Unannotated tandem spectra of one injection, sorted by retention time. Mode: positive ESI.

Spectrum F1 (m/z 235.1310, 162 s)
81.0748,15|86.0979,91|102.0931,98|123.1178,100|151.0356,13|152.0325,19|153.0155,21|172.0176,33|176.0693,25|176.9554,24|177.0718,18|180.0238,27|190.1678,18|192.0187,22|192.0510,14|192.9711,14|193.0011,25|193.0125,21|194.9523,75|195.0232,38|195.9332,39|196.0047,17|196.1137,20|197.0017,65|197.0413,44|197.0766,15|197.9264,32|198.0384,38|202.1131,21|211.0650,17|218.1214,19|220.1091,13

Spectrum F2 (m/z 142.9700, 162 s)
60.9866,11|102.0132,100|103.0120,5|103.9569,4|114.0354,3|120.0238,6|125.0248,2

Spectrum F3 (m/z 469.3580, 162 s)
102.0882,7|117.0357,7|161.0439,5|189.0325,14|196.9538,6|243.0773,7|281.0442,6|302.0931,6|314.9143,13|318.0162,8|324.9957,5|325.1151,8|327.9716,9|336.0329,24|340.0508,17|340.2242,5|340.9313,6|347.0883,7|355.9832,6|358.2602,6|359.1540,11|381.2696,7|385.0456,9|388.9695,8|391.1191,6|396.9469,5|399.2651,8|409.2457,6|410.4769,6|412.9471,6|413.0652,5|422.9966,13|427.2685,22|428.2617,15|466.0932,16|469.3637,100

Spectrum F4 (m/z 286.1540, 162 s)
85.0647,6|102.0954,6|148.0144,6|161.9206,5|171.9417,6|185.0368,5|185.0473,20|188.9068,12|201.0239,5|202.9778,8|202.9910,5|203.9387,7|204.9815,8|206.9188,10|206.9748,5|208.0324,6|209.0822,7|211.0146,13|217.0438,10|223.0563,6|229.0307,100|230.0203,5|233.1141,5|240.9580,5|241.0428,7|242.1037,5|249.0381,15|249.1283,6|267.0313,6|267.0488,6|268.9805,8|269.0722,5|270.1022,14|270.1649,8|272.1029,8|273.0212,5

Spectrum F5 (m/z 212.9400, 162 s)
69.0722,10|78.9953,8|90.9050,13|92.9945,10|102.0085,13|111.0382,10|112.0740,11|123.0215,8|130.9882,10|131.9241,30|131.9325,90|133.9293,49|143.0343,68|146.0127,14|149.9403,14|153.0103,11|153.0459,16|154.0207,8|157.0207,11|164.0064,12|171.0229,100|171.1103,11|172.0155,12|172.0267,9|173.0014,27|183.0553,23|188.0683,13|195.0287,12|195.0650,16|196.0149,10|196.0585,14|197.0327,9|197.0432,16|198.0553,24|198.0697,49|199.0604,23

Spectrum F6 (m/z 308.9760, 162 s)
180.9840,60|185.0006,30|185.0351,40|196.0560,100|206.0250,22|206.9672,21|207.0071,20|223.0137,39|224.0522,27|225.0543,37|226.0435,25|226.9958,33|227.0411,34|227.9707,29|229.0277,34|230.9723,23|241.0190,26|248.0072,21|251.0549,64|253.1053,36|267.0665,23|267.0826,55|268.0730,40|269.0519,46|269.0937,61|270.0559,79|271.0586,26|271.1090,57|291.1190,24|292.0776,29|293.0542,38|293.1020,30|293.1238,36|294.0546,22|294.0956,29|295.0376,23

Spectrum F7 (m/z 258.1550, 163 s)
63.0023,8|78.9964,7|93.0678,8|127.0338,10|133.0006,35|141.0108,7|142.9880,7|151.0954,7|157.0432,10|158.1196,10|161.0372,9|171.0215,19|171.0297,29|173.0416,30|176.0049,10|189.0330,53|190.0345,8|195.0543,7|197.0405,23|199.0191,51|201.0275,10|213.0702,23|213.2234,13|216.0801,9|217.0283,100|219.9988,13|221.0415,10|222.0814,9|223.0992,13|224.0493,7|225.0750,7|241.0189,9|241.0717,31|241.1000,10|242.0693,7|244.1000,9

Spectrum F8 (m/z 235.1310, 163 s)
102.0921,5|107.0510,6|107.1056,2|123.1152,3|136.0357,4|148.0786,3|152.0008,3|153.0142,3|166.9565,3|176.0717,100|176.9542,3|177.0755,6|178.0772,2|179.0573,2|194.9565,13|195.0271,2|195.9300,7|196.9269,3|197.0040,5|197.0434,3|204.0684,5|218.1202,3|219.0717,3

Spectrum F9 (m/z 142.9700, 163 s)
60.9873,11|97.0286,2|102.0130,100|103.0131,4|103.0565,2|103.1164,4|104.0178,2|117.0722,4|120.0279,2|125.0212,18

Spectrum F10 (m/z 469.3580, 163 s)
204.0755,20|237.0442,25|263.0811,23|266.9947,24|268.0929,42|284.0021,28|293.1592,30|295.9431,22|332.9344,20|333.1307,33|335.0348,33|335.9427,28|338.9871,48|345.0732,26|345.2323,24|351.9842,25|363.8921,27|377.0268,31|382.0043,27|385.0165,24|386.0554,26|391.0127,31|392.1252,23|392.9833,24|406.2554,33|409.2500,23|413.0286,25|419.0742,22|423.1060,21|425.2427,31|427.0626,28|427.2677,66|428.2713,23|429.0177,100|455.1742,34|469.3589,58

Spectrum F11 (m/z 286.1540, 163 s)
84.9654,11|109.9950,11|144.9204,21|156.0288,9|160.9146,9|168.0681,62|171.0258,12|185.0391,11|188.9018,56|204.0466,11|204.9978,11|205.9052,22|206.9172,100|206.9788,14|209.1071,12|211.0164,25|225.0285,41|226.9323,12|227.0167,9|229.0220,31|229.0329,78|230.9523,12|230.9698,14|236.8498,18|241.0685,12|242.0566,15|243.0898,11|246.0132,12|247.0244,15|247.0533,16|258.1097,9|261.0962,12|261.1862,10|268.9810,12|269.9713,10|286.1526,18

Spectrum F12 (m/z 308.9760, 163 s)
102.0939,27|116.9774,29|158.0478,28|161.0416,20|180.9809,94|184.9092,20|196.0539,48|209.0352,30|224.0493,25|225.9498,20|226.0379,22|226.9921,22|227.0815,26|227.9999,21|229.0987,21|242.0635,27|242.9436,29|250.0331,19|251.0959,19|267.0447,46|267.0844,46|268.0422,30|269.0737,22|269.0952,65|269.1475,37|270.0552,100|270.0716,22|270.9903,35|271.0627,33|271.0795,22|271.1084,44|272.0222,19|277.7993,22|278.1483,21|294.0953,20|295.0765,23

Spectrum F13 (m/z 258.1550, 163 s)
102.0905,16|123.1126,18|130.0851,15|131.0337,15|133.0014,100|145.0435,27|155.0656,18|158.1200,16|167.9807,26|171.0147,15|171.0282,24|173.0028,28|175.0893,24|178.9241,31|179.0219,57|186.9066,14|187.0572,28|194.1404,34|199.0230,75|201.0330,36|202.1080,16|202.1174,28|212.0905,20|216.9493,20|217.0342,33|217.0684,21|218.0374,32|219.0276,50|219.9884,36|235.0552,21|240.0419,17|240.0771,19|240.0892,15|241.0256,14|242.0706,25|243.0379,47

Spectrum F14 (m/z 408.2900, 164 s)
152.9952,5|159.1199,5|175.1498,4|205.1013,4|223.0547,4|264.0013,6|273.1251,10|279.2026,5|281.2099,5|281.8216,6|282.2149,4|285.1440,10|297.1607,8|299.0752,4|301.0214,4|304.1822,4|304.8916,5|309.0853,4|325.1828,5|325.1973,8|326.2038,5|327.2138,79|328.2170,21|345.2146,28|351.2203,9|352.2079,4|353.2307,9|367.1615,6|368.2389,100|369.2272,14|369.2509,17|369.2885,4|370.1060,8|370.2368,9|387.2127,4|393.1988,4

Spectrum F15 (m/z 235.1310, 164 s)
103.0975,2|107.0501,11|148.0778,4|176.0718,100|176.9620,2|177.0725,19|194.9576,5|195.9309,5|197.0402,3|204.0665,15|218.1243,3

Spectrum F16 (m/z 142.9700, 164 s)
60.9878,19|81.0374,4|102.0132,100|102.9882,6|103.0176,5|120.0249,14|128.0533,6

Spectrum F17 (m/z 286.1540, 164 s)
140.0769,17|168.1339,27|184.0470,13|185.0789,16|188.9054,26|188.9173,22|202.1310,12|204.9167,16|206.9172,86|207.9839,55|213.0747,18|223.0513,11|225.0371,23|225.9919,14|226.0320,10|226.9755,19|227.0096,11|229.0211,15|229.0358,23|229.0982,14|237.9797,12|242.0992,14|244.0988,12|244.1132,24|245.1660,10|251.0615,46|252.0801,23|254.0883,11|259.0133,17|267.0749,12|267.1366,13|268.1107,11|269.0721,42|269.0922,15|271.0914,20|272.1055,100

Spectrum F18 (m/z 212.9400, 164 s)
90.9028,14|127.0317,20|129.9369,11|130.9934,13|131.9303,83|132.0281,13|132.9287,15|133.9261,40|134.9910,10|135.0278,12|138.1285,12|142.9387,8|143.0313,23|152.9585,9|154.0887,16|155.0293,10|163.9896,13|166.9747,10|169.0401,19|170.9823,8|171.0263,100|173.0419,22|173.0639,13|173.9909,10|174.0498,12|174.9638,20|175.0549,11|180.0775,9|188.0499,13|190.0441,10|191.0351,10|194.0899,16|196.0257,26|197.0433,16|199.0773,24|199.1791,22

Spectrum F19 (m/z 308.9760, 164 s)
130.0636,10|131.9442,18|175.0757,10|179.1140,11|191.9536,13|197.0432,12|203.0775,13|207.1216,10|213.0801,11|213.0932,17|223.0022,10|223.0945,10|225.0371,9|225.0740,9|227.0802,16|229.0312,11|231.0938,15|237.0300,11|241.9117,13|244.0242,9|250.9932,23|251.0589,100|253.1928,11|267.0772,15|267.1205,15|269.0703,50|269.9421,12|271.0297,19|271.0648,24|271.0880,54|271.1184,30|277.0633,10|291.0764,27|292.1520,10|293.1135,13|302.1986,11

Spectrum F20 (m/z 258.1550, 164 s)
102.0906,3|127.0487,2|130.0640,22|130.0745,5|132.0410,2|133.0021,6|134.0605,6|146.0608,20|147.0664,2|155.0251,3|157.0669,2|157.0798,7|176.9630,2|190.1004,2|199.0163,2|212.0831,2|214.0950,11|224.0907,2|237.0676,2|240.0822,7|242.0937,100|243.0972,15

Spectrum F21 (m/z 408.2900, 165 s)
70.0661,5|97.0436,5|109.1011,4|156.9306,5|173.0365,6|184.0897,4|207.0729,5|216.9794,5|227.9843,4|241.1048,6|243.1412,5|269.1341,5|280.2070,4|288.0959,5|289.2406,4|307.0675,6|309.0506,5|321.0269,4|325.1953,13|326.2054,5|327.1707,4|327.2094,100|327.6676,10|328.2199,8|331.0748,12|334.0656,5|345.2088,5|345.2316,12|347.0532,9|366.1693,4|368.2415,73|369.2378,21|391.2427,5|392.0771,5|392.1855,5|393.9787,6

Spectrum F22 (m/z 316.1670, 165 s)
84.0821,3|99.0451,3|102.0923,4|115.0396,4|116.1077,6|123.1176,5|159.0660,22|176.0921,19|216.1243,100|217.1273,12|316.1697,5

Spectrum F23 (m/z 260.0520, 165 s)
115.0511,4|130.0665,25|132.9994,4|134.0611,8|146.0606,12|147.0540,3|155.0352,2|157.0464,3|157.0685,3|157.0822,3|158.0621,5|159.0667,4|160.9578,4|173.0431,4|175.0891,2|185.0685,5|201.0267,3|204.0243,13|204.9460,6|214.0977,6|215.0766,3|216.1227,8|221.0341,2|221.0498,3|222.0301,5|222.9558,3|223.0465,3|232.1051,2|241.0331,4|242.0935,100|243.0966,10|245.0415,3|245.0534,3

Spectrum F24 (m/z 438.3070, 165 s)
81.0712,6|84.0823,15|116.1085,100|117.1138,4|123.1114,8|123.1224,17|142.1277,3|185.0341,3|198.1785,3|201.0699,5|207.9968,3|221.0402,5|244.1130,3|250.0299,4|267.0817,3|275.0294,3|298.2026,3|316.2126,24|317.2156,19|330.9254,4|348.8909,3|353.8640,3|355.2474,7|356.2487,3|357.9456,3|363.1263,3|374.2610,3|377.0757,3|394.0729,4|395.1280,3|396.0313,3|396.2719,7|397.2534,3|397.2790,4|423.1255,3|423.1470,3

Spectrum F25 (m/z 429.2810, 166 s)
184.1700,35|196.1344,29|223.9494,28|242.9990,13|253.1080,14|272.1466,100|273.1503,27|285.7430,13|287.1020,19|290.1033,13|297.9221,16|299.1721,18|302.0925,20|302.9878,13|305.1090,14|310.9955,14|315.9227,13|333.1704,15|334.1684,14|336.0579,35|336.9905,14|341.0393,13|343.0782,15|347.0370,16|349.9653,57|351.0534,17|351.2140,52|352.9897,13|385.2694,15|387.2327,26|388.0808,21|389.0178,31|389.0506,13|390.0596,17|391.0261,22|395.0421,16

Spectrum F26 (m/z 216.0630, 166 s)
84.0794,8|87.0427,3|99.0454,63|100.0453,3|102.0913,26|115.0403,19|133.9255,3|159.0657,100|160.0703,12|178.0132,3

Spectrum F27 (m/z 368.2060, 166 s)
130.9975,18|155.0253,18|173.0451,100|199.0012,31|203.1157,15|226.0267,26|239.0334,23|239.0703,47|241.0084,18|241.0722,23|242.9052,14|255.0426,14|263.9863,33|267.0538,15|268.1126,19|268.9751,24|280.0406,27|283.0603,17|283.9224,14|285.0048,21|286.9339,20|289.9728,14|291.1215,14|295.0583,19|310.0742,17|310.9808,21|313.0211,17|322.0430,17|323.0058,17|327.0693,18|327.1805,39|329.0599,40|329.0874,19|330.9633,31|331.0861,34|352.1096,15

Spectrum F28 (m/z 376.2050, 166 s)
81.0754,11|84.0825,14|102.0925,15|116.1072,100|123.1183,13|171.9603,11|183.0211,8|192.0271,10|198.1855,9|223.0480,10|230.9858,34|249.0795,12|259.0117,26|263.9676,12|271.0776,11|272.0037,13|277.1118,9|277.9833,10|284.1384,8|288.9122,19|296.1626,11|302.1393,13|304.0817,8|311.0942,16|312.9941,11|315.0393,9|316.0849,9|329.0652,8|329.1079,11|330.0655,10|331.0837,20|332.0891,10|335.1660,11|335.1959,13|337.0257,10|344.0319,15

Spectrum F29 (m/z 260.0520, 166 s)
99.0428,8|102.0901,9|107.0512,11|130.0675,12|132.9886,6|133.0018,28|135.0451,11|146.0637,7|151.0317,8|155.0279,21|157.0689,7|157.0769,12|159.0705,14|160.9597,16|160.9894,7|163.0798,8|173.0293,8|173.0417,28|173.0702,6|176.9544,7|179.0279,17|197.1183,9|197.1293,7|201.0352,67|204.9503,60|216.1209,25|216.1315,9|218.0132,8|219.0209,6|222.0232,7|222.9658,10|223.0202,100|223.0538,11|241.0293,7|242.0936,72|243.0934,21

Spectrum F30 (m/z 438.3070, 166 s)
84.0789,21|116.1088,81|123.1176,33|159.0644,39|161.0954,22|209.0788,17|225.0080,26|266.9902,16|284.0076,24|293.9419,23|295.0936,18|297.0513,19|299.0182,24|299.0374,19|302.0262,17|305.0624,23|307.1243,21|316.2073,63|319.0776,39|336.1008,22|336.9688,19|345.0818,18|347.0968,20|348.0843,17|355.2378,100|357.2281,49|378.0829,19|395.0456,19|395.0663,25|396.2623,32|398.9013,17|399.0509,19|405.1765,28|419.1047,35|422.1145,33|432.9491,24

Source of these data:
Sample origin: Lecanicillium psalliotae
Instrument: Xevo TQ MS
Medium: white rice
Strain: H35
Data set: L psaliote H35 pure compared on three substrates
